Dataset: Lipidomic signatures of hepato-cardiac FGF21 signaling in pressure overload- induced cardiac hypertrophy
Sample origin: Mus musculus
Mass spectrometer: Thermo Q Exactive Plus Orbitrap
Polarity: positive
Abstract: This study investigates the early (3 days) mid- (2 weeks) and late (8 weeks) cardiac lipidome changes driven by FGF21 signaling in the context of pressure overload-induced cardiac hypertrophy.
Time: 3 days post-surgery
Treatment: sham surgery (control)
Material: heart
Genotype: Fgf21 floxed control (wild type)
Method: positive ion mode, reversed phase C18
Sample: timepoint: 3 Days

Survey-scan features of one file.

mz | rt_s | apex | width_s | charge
866.663 | 815 | 4.0e5 | 8 | -
597.612 | 815 | 9.4e4 | 37 | -
352.232 | 815 | 8.6e4 | 63 | -
784.667 | 818 | 1.8e6 | 6 | -
665.591 | 818 | 8.4e5 | 11 | -
762.637 | 818 | 2.3e5 | 13 | 1
666.566 | 818 | 2.1e5 | 8 | -
638.608 | 818 | 1.9e5 | 46 | -
756.635 | 818 | 1.9e5 | 13 | -
692.617 | 818 | 1.5e5 | 16 | -
182.190 | 818 | 8.0e4 | 70 | -
678.651 | 820 | 1.7e6 | 9 | -
868.679 | 820 | 7.1e5 | 9 | 1
746.608 | 820 | 5.5e5 | 9 | -
837.681 | 820 | 3.8e5 | 9 | -
850.631 | 820 | 3.3e5 | 11 | -
800.617 | 820 | 3.0e5 | 6 | -
282.279 | 820 | 6.7e4 | 18 | -
842.663 | 822 | 1.5e6 | 17 | 1
811.667 | 822 | 3.3e5 | 7 | -
214.228 | 822 | 8.6e4 | 64 | -
708.512 | 824 | 1.0e6 | 37 | -
909.708 | 824 | 5.2e5 | 7 | 1
849.681 | 824 | 1.8e5 | 7 | -
726.625 | 824 | 1.3e5 | 9 | -
582.593 | 824 | 1.2e5 | 63 | -
787.606 | 824 | 1.1e5 | 11 | -
570.597 | 824 | 7.6e4 | 32 | -
827.699 | 825 | 1.6e6 | 7 | 1
664.588 | 825 | 1.5e6 | 5 | -
670.598 | 825 | 1.4e6 | 7 | -
721.507 | 825 | 3.7e5 | 35 | 1
694.496 | 825 | 2.0e5 | 32 | 1
355.284 | 825 | 1.3e5 | 31 | -
682.599 | 827 | 1.9e6 | 6 | 1
738.661 | 827 | 1.4e6 | 6 | -
858.637 | 827 | 1.2e6 | 7 | -
724.645 | 827 | 1.0e6 | 6 | -
833.710 | 827 | 9.4e5 | 7 | 1
902.699 | 827 | 9.0e5 | 7 | 1
184.073 | 827 | 7.9e5 | 9 | -
804.649 | 827 | 2.6e5 | 9 | -
707.491 | 827 | 1.9e5 | 39 | -
881.624 | 827 | 1.2e5 | 7 | -
908.644 | 827 | 1.2e5 | 9 | -
826.629 | 827 | 1.1e5 | 7 | -
611.628 | 827 | 8.4e4 | 50 | -
640.663 | 827 | 6.7e4 | 29 | -
680.703 | 829 | 1.2e6 | 10 | 1
832.621 | 829 | 1.2e6 | 6 | 1
593.598 | 829 | 9.3e5 | 10 | 1
808.621 | 829 | 8.7e5 | 8 | -
638.656 | 829 | 7.1e5 | 61 | -
171.185 | 829 | 6.9e5 | 84 | -
694.719 | 829 | 6.0e5 | 10 | 1
709.515 | 829 | 4.5e5 | 37 | 1
830.663 | 829 | 4.1e5 | 11 | 1
876.684 | 829 | 3.5e5 | 8 | -
651.651 | 829 | 1.8e5 | 8 | -
522.597 | 829 | 1.0e5 | 49 | -
666.639 | 831 | 6.9e5 | 8 | 1
685.435 | 831 | 1.0e5 | 24 | -
742.620 | 831 | 1.0e5 | 47 | -
721.609 | 833 | 7.6e5 | 6 | -
723.531 | 833 | 7.0e5 | 37 | -
740.640 | 833 | 3.3e5 | 6 | -
737.546 | 833 | 2.4e5 | 52 | -
778.554 | 833 | 1.3e5 | 51 | 1
768.671 | 833 | 1.2e5 | 11 | -
617.467 | 833 | 8.0e4 | 46 | -
790.692 | 835 | 2.0e6 | 6 | 1
732.590 | 835 | 1.5e6 | 6 | -
798.682 | 835 | 9.9e5 | 8 | -
640.624 | 835 | 8.2e5 | 8 | -
537.535 | 835 | 6.6e5 | 63 | 1
596.597 | 835 | 5.7e5 | 8 | 1
810.636 | 835 | 4.6e5 | 10 | 1
780.588 | 835 | 2.7e5 | 10 | -
180.138 | 835 | 1.7e5 | 235 | -
798.635 | 835 | 1.5e5 | 9 | -
326.378 | 835 | 9.0e4 | 106 | -
825.654 | 835 | 7.7e4 | 10 | -
802.669 | 837 | 2.0e6 | 12 | 1
758.606 | 837 | 1.7e6 | 10 | 1
774.660 | 837 | 1.1e6 | 6 | 1
760.644 | 837 | 6.8e5 | 9 | -
680.481 | 837 | 5.1e5 | 59 | 1
834.636 | 837 | 4.1e5 | 6 | -
550.628 | 837 | 4.1e5 | 67 | -
878.699 | 837 | 2.9e5 | 10 | 1
639.659 | 837 | 2.9e5 | 63 | -
852.684 | 837 | 2.8e5 | 14 | 1
302.196 | 837 | 9.3e4 | 266 | -
714.588 | 837 | 8.2e4 | 41 | -
251.196 | 837 | 6.8e4 | 26 | -
722.527 | 839 | 1.4e6 | 39 | -
624.640 | 839 | 1.2e6 | 64 | 1
721.718 | 839 | 1.0e6 | 9 | -
656.595 | 839 | 8.6e5 | 9 | -
735.734 | 839 | 8.1e5 | 9 | -
692.666 | 839 | 7.2e5 | 9 | -
804.703 | 839 | 5.9e5 | 9 | -
918.694 | 839 | 5.8e5 | 7 | 1
736.543 | 839 | 4.0e5 | 41 | -
856.678 | 839 | 3.6e5 | 8 | 1
724.534 | 839 | 1.7e5 | 54 | -
770.651 | 839 | 8.6e4 | 43 | -
708.495 | 839 | 7.2e4 | 34 | -
169.133 | 839 | 7.2e4 | 60 | -
760.622 | 841 | 9.7e5 | 7 | 1
756.614 | 841 | 6.4e5 | 7 | -
841.714 | 841 | 5.8e5 | 5 | 1
642.567 | 841 | 1.1e5 | 7 | -
677.675 | 841 | 8.0e4 | 41 | -
786.639 | 843 | 1.5e6 | 5 | 1
184.073 | 843 | 7.0e5 | 8 | -
640.587 | 843 | 5.6e5 | 7 | -
666.603 | 843 | 4.2e5 | 6 | -
854.700 | 843 | 3.7e5 | 9 | 1
596.609 | 843 | 2.4e5 | 56 | -
540.535 | 843 | 1.5e5 | 62 | -
844.660 | 843 | 1.0e5 | 6 | -
696.650 | 843 | 8.0e4 | 17 | -
400.378 | 843 | 6.9e4 | 10 | -
772.624 | 844 | 1.5e6 | 5 | -
828.684 | 844 | 7.6e5 | 8 | 1
785.620 | 844 | 6.8e5 | 5 | -
818.664 | 844 | 5.6e5 | 8 | 1
749.548 | 844 | 3.2e5 | 5 | -
668.582 | 844 | 1.9e5 | 8 | 1
473.265 | 844 | 1.6e5 | 168 | -
838.182 | 844 | 1.1e5 | 6 | -
626.647 | 844 | 1.0e5 | 63 | -
710.630 | 844 | 1.0e5 | 8 | -
690.687 | 844 | 9.5e4 | 60 | -
854.658 | 844 | 8.8e4 | 6 | -
316.211 | 844 | 8.6e4 | 264 | -
694.599 | 846 | 1.3e6 | 6 | 1
844.678 | 846 | 9.0e5 | 11 | 1
736.646 | 846 | 5.3e5 | 6 | 1
722.630 | 846 | 3.3e5 | 6 | -
778.693 | 846 | 2.7e5 | 4 | -
922.660 | 846 | 1.8e5 | 11 | 1
575.504 | 847 | 2.2e5 | 5 | -
773.653 | 847 | 2.0e5 | 6 | -
676.672 | 847 | 1.8e5 | 43 | -
551.632 | 847 | 1.7e5 | 66 | -
356.243 | 847 | 1.0e5 | 91 | -
785.670 | 847 | 8.7e4 | 11 | -
866.661 | 847 | 7.3e4 | 7 | -
684.203 | 847 | 6.7e4 | 34 | -
670.611 | 848 | 1.9e6 | 5 | 1
706.682 | 848 | 1.5e6 | 5 | 1
707.703 | 848 | 9.8e5 | 5 | 1
692.667 | 848 | 7.1e5 | 5 | 1
720.614 | 848 | 4.6e5 | 5 | 1
654.639 | 848 | 3.8e5 | 6 | 1
894.694 | 848 | 3.3e5 | 6 | 1
772.274 | 848 | 2.1e5 | 4 | -
762.661 | 848 | 1.8e5 | 5 | -
195.149 | 848 | 6.8e4 | 56 | -
297.242 | 848 | 6.8e4 | 70 | -
666.651 | 850 | 1.6e6 | 4 | -
448.326 | 850 | 1.1e5 | 107 | -
358.222 | 850 | 8.6e4 | 39 | -
812.698 | 851 | 1.7e6 | 4 | 1
834.679 | 851 | 8.4e5 | 4 | -
1054.783 | 851 | 1.7e5 | 6 | -
651.535 | 851 | 1.3e5 | 7 | -
874.652 | 851 | 8.7e4 | 15 | -
816.650 | 851 | 8.6e4 | 13 | -
802.633 | 852 | 2.8e5 | 8 | 1
728.604 | 852 | 9.8e4 | 32 | -
852.648 | 853 | 6.3e5 | 5 | 1
896.711 | 853 | 8.5e4 | 12 | -
329.005 | 853 | 6.9e4 | 69 | -
735.734 | 854 | 1.5e6 | 5 | 1
670.612 | 854 | 1.5e6 | 5 | 1
749.750 | 854 | 1.2e6 | 5 | 1
870.695 | 854 | 1.1e6 | 8 | 1
706.683 | 854 | 9.5e5 | 5 | -
692.667 | 854 | 5.8e5 | 5 | -
707.703 | 854 | 5.3e5 | 5 | -
238.212 | 854 | 8.0e4 | 11 | -
227.175 | 855 | 9.7e4 | 114 | -
892.677 | 855 | 9.0e4 | 7 | -
288.180 | 855 | 6.9e4 | 24 | -
685.618 | 857 | 1.2e6 | 6 | -
661.538 | 857 | 1.1e6 | 4 | 1
713.649 | 857 | 3.3e5 | 6 | -
754.656 | 857 | 1.7e5 | 4 | -
896.754 | 857 | 1.1e5 | 6 | -
485.388 | 857 | 7.1e4 | 53 | -
723.624 | 859 | 6.0e5 | 8 | -
828.648 | 859 | 3.2e5 | 9 | -
922.770 | 859 | 8.2e4 | 6 | -
187.144 | 859 | 7.8e4 | 22 | -
352.305 | 859 | 7.7e4 | 76 | -
162.076 | 859 | 7.7e4 | 65 | -
600.469 | 859 | 7.6e4 | 26 | -
170.173 | 859 | 6.7e4 | 12 | -
829.715 | 859 | 1.8e6 | 9 | 1
764.676 | 859 | 1.1e6 | 6 | 1
749.640 | 859 | 7.2e5 | 6 | -
409.331 | 859 | 5.7e5 | 5 | -
729.543 | 859 | 2.9e5 | 6 | -
851.697 | 859 | 2.3e5 | 8 | 1
806.688 | 859 | 1.7e5 | 13 | -
575.503 | 859 | 1.4e5 | 9 | -
176.139 | 859 | 1.1e5 | 93 | -
912.764 | 859 | 1.0e5 | 17 | -
330.227 | 859 | 8.4e4 | 169 | -
658.511 | 859 | 6.8e4 | 30 | -
396.456 | 859 | 6.7e4 | 25 | -
762.661 | 861 | 1.6e6 | 6 | 1
818.721 | 861 | 1.5e6 | 12 | 1
804.708 | 861 | 1.0e6 | 6 | 1
739.585 | 861 | 7.8e5 | 6 | -
790.692 | 861 | 4.0e5 | 6 | -
152.107 | 861 | 1.6e5 | 370 | -
573.440 | 861 | 7.2e4 | 63 | -
662.645 | 863 | 6.5e5 | 4 | 1
644.634 | 863 | 3.0e5 | 8 | -
858.694 | 863 | 1.2e5 | 9 | -
832.678 | 863 | 9.0e4 | 11 | -
198.149 | 863 | 8.9e4 | 74 | -
668.655 | 864 | 6.5e5 | 6 | -
760.645 | 864 | 6.3e5 | 6 | -
577.519 | 864 | 5.4e5 | 9 | 1
1028.789 | 864 | 3.4e5 | 6 | 1
304.211 | 864 | 7.7e4 | 53 | -
529.414 | 864 | 6.9e4 | 56 | -
694.682 | 865 | 1.4e6 | 4 | -
680.666 | 865 | 7.1e5 | 4 | -
1030.783 | 865 | 3.8e5 | 7 | -
501.408 | 865 | 3.1e5 | 49 | -
515.424 | 865 | 3.0e5 | 38 | -
651.534 | 865 | 2.7e5 | 7 | -
282.279 | 865 | 2.1e5 | 8 | -
826.712 | 865 | 1.8e5 | 10 | 1
450.306 | 865 | 1.4e5 | 84 | -
332.207 | 865 | 1.4e5 | 103 | -
318.315 | 865 | 1.4e5 | 107 | -
196.133 | 865 | 1.3e5 | 101 | -
402.248 | 865 | 1.1e5 | 119 | -
208.133 | 865 | 1.1e5 | 298 | -
432.259 | 865 | 9.0e4 | 70 | -
346.258 | 865 | 8.6e4 | 68 | -
162.128 | 865 | 8.3e4 | 62 | -
256.263 | 865 | 7.6e4 | 283 | -
298.346 | 865 | 7.6e4 | 68 | -
795.629 | 867 | 1.1e6 | 6 | 1
835.600 | 867 | 1.0e6 | 6 | -
798.647 | 867 | 9.9e5 | 8 | -
812.658 | 867 | 9.4e5 | 6 | -
841.680 | 867 | 8.0e5 | 8 | -
624.629 | 867 | 7.4e5 | 6 | 1
830.699 | 867 | 6.8e5 | 11 | 1
804.685 | 867 | 4.5e5 | 17 | 1
856.717 | 867 | 3.2e5 | 6 | -
402.285 | 867 | 2.2e5 | 84 | -
878.744 | 867 | 2.0e5 | 8 | -
603.535 | 867 | 2.0e5 | 7 | -
344.242 | 867 | 1.6e5 | 107 | -
420.295 | 867 | 1.5e5 | 103 | -
222.149 | 867 | 1.5e5 | 199 | -
416.300 | 867 | 1.5e5 | 105 | -
464.322 | 867 | 1.5e5 | 53 | -
474.306 | 867 | 1.4e5 | 57 | -
948.823 | 867 | 1.4e5 | 10 | -
490.337 | 867 | 1.4e5 | 107 | -
372.274 | 867 | 1.3e5 | 107 | -
390.284 | 867 | 1.3e5 | 91 | -
358.258 | 867 | 1.3e5 | 120 | -
504.353 | 867 | 1.2e5 | 101 | -
386.253 | 867 | 1.2e5 | 109 | -
529.440 | 867 | 1.2e5 | 29 | -
906.776 | 867 | 1.1e5 | 13 | 1
474.342 | 867 | 1.1e5 | 80 | -
430.316 | 867 | 1.1e5 | 107 | -
458.311 | 867 | 1.1e5 | 74 | -
374.290 | 867 | 1.0e5 | 33 | -
274.164 | 867 | 9.7e4 | 310 | -
878.781 | 867 | 9.7e4 | 11 | -
502.337 | 867 | 9.7e4 | 82 | -
416.215 | 867 | 9.4e4 | 15 | -
342.227 | 867 | 8.9e4 | 107 | -
478.338 | 867 | 8.7e4 | 13 | -
490.301 | 867 | 8.5e4 | 36 | -
885.714 | 867 | 8.4e4 | 10 | -
211.133 | 867 | 8.2e4 | 72 | -
444.332 | 867 | 8.1e4 | 42 | -
534.363 | 867 | 7.9e4 | 18 | -
372.237 | 867 | 7.6e4 | 72 | -
378.212 | 867 | 7.5e4 | 40 | -
272.185 | 867 | 7.3e4 | 74 | -
476.285 | 867 | 7.3e4 | 15 | -
670.598 | 869 | 3.2e5 | 7 | -
904.760 | 869 | 2.4e5 | 8 | 1
946.808 | 869 | 1.4e5 | 9 | 1
376.269 | 869 | 1.3e5 | 112 | -
974.839 | 869 | 1.1e5 | 8 | 1
430.280 | 869 | 1.0e5 | 108 | -
932.792 | 869 | 9.9e4 | 5 | -
488.396 | 869 | 9.8e4 | 35 | -
696.615 | 871 | 9.2e5 | 5 | 1
695.504 | 871 | 4.3e5 | 7 | 1
788.654 | 871 | 1.7e5 | 6 | -
905.800 | 871 | 1.4e5 | 14 | -
930.776 | 871 | 1.0e5 | 7 | -
370.258 | 871 | 8.7e4 | 105 | -
722.630 | 872 | 3.8e5 | 10 | -
348.238 | 872 | 1.4e5 | 174 | -
972.824 | 872 | 1.0e5 | 5 | -
225.209 | 873 | 4.8e5 | 35 | 1
239.225 | 873 | 2.2e5 | 35 | -
812.698 | 873 | 1.1e5 | 8 | -
241.222 | 874 | 7.6e4 | 7 | -
901.762 | 874 | 7.3e4 | 3 | -
211.193 | 875 | 4.6e5 | 29 | -
366.248 | 875 | 1.3e5 | 171 | -
238.212 | 875 | 8.5e4 | 8 | -
748.645 | 875 | 8.1e4 | 12 | -
638.646 | 875 | 2.9e5 | 7 | -
213.190 | 875 | 1.5e5 | 28 | -
252.228 | 875 | 8.7e4 | 25 | -
800.648 | 875 | 7.2e4 | 5 | -
843.732 | 876 | 5.9e5 | 11 | 1
176.128 | 876 | 1.3e5 | 270 | -
320.206 | 876 | 1.2e5 | 181 | -
180.102 | 876 | 1.0e5 | 176 | -
315.231 | 876 | 7.5e4 | 8 | -
562.404 | 876 | 6.9e4 | 46 | -
173.201 | 876 | 6.7e4 | 8 | -
872.710 | 877 | 5.7e5 | 18 | -
676.659 | 877 | 1.9e5 | 7 | -
408.295 | 877 | 9.3e4 | 76 | -
748.542 | 877 | 8.3e4 | 76 | -
1495.962 | 879 | 8.1e5 | 7 | 1
672.626 | 879 | 5.7e5 | 5 | -
846.695 | 879 | 5.0e5 | 14 | 1
930.813 | 879 | 3.6e5 | 12 | 1
860.733 | 879 | 2.1e5 | 5 | 1
880.796 | 879 | 2.1e5 | 9 | -
948.822 | 879 | 1.4e5 | 15 | -
915.785 | 879 | 1.4e5 | 12 | -
434.274 | 879 | 1.3e5 | 122 | -
902.782 | 879 | 1.2e5 | 9 | -
945.831 | 879 | 1.1e5 | 14 | -
502.373 | 879 | 1.1e5 | 118 | -
972.858 | 879 | 1.1e5 | 12 | -
520.348 | 879 | 1.1e5 | 37 | -
446.275 | 879 | 1.0e5 | 64 | -
478.301 | 879 | 9.7e4 | 70 | -
942.814 | 879 | 8.0e4 | 10 | -
854.745 | 879 | 6.8e4 | 11 | -
786.700 | 881 | 1.9e6 | 8 | 1
695.503 | 881 | 1.6e6 | 8 | 1
768.707 | 881 | 1.4e6 | 8 | 1
800.716 | 881 | 6.4e5 | 12 | 1
758.668 | 881 | 4.9e5 | 6 | -
956.827 | 881 | 4.5e5 | 16 | 1
836.733 | 881 | 2.2e5 | 6 | -
758.569 | 881 | 1.3e5 | 8 | -
444.295 | 881 | 1.1e5 | 103 | -
168.102 | 881 | 9.5e4 | 203 | -
734.570 | 881 | 9.1e4 | 9 | -
774.660 | 881 | 9.1e4 | 16 | -
414.321 | 881 | 8.2e4 | 61 | -
406.243 | 881 | 8.2e4 | 48 | -
820.738 | 883 | 1.4e6 | 8 | -
806.724 | 883 | 1.4e6 | 8 | -
886.749 | 883 | 5.4e5 | 12 | 1
912.764 | 883 | 3.1e5 | 14 | -
982.843 | 883 | 2.2e5 | 8 | 1
601.521 | 883 | 1.5e5 | 9 | -
420.259 | 883 | 1.2e5 | 179 | -
895.737 | 883 | 1.1e5 | 8 | -
348.325 | 883 | 1.1e5 | 126 | -
488.322 | 883 | 1.1e5 | 70 | -
473.377 | 883 | 9.6e4 | 36 | -
506.332 | 883 | 9.2e4 | 84 | -
955.814 | 883 | 8.5e4 | 10 | -
1438.971 | 885 | 4.8e5 | 8 | 1
832.738 | 885 | 4.6e5 | 12 | -
571.471 | 885 | 3.9e5 | 14 | -
873.714 | 885 | 3.6e5 | 18 | -
888.707 | 885 | 2.2e5 | 17 | -
378.248 | 885 | 1.8e5 | 91 | -
332.206 | 885 | 1.3e5 | 31 | -
502.411 | 885 | 1.2e5 | 44 | -
404.300 | 885 | 1.0e5 | 86 | -
1471.959 | 887 | 1.1e6 | 8 | 1
1488.987 | 887 | 1.0e6 | 12 | 1
169.086 | 887 | 9.3e5 | 8 | -
388.255 | 887 | 8.8e5 | 8 | -
621.487 | 887 | 8.1e5 | 10 | 1
590.427 | 887 | 5.4e5 | 8 | -
906.774 | 887 | 3.8e5 | 19 | -
778.590 | 887 | 3.1e5 | 19 | -
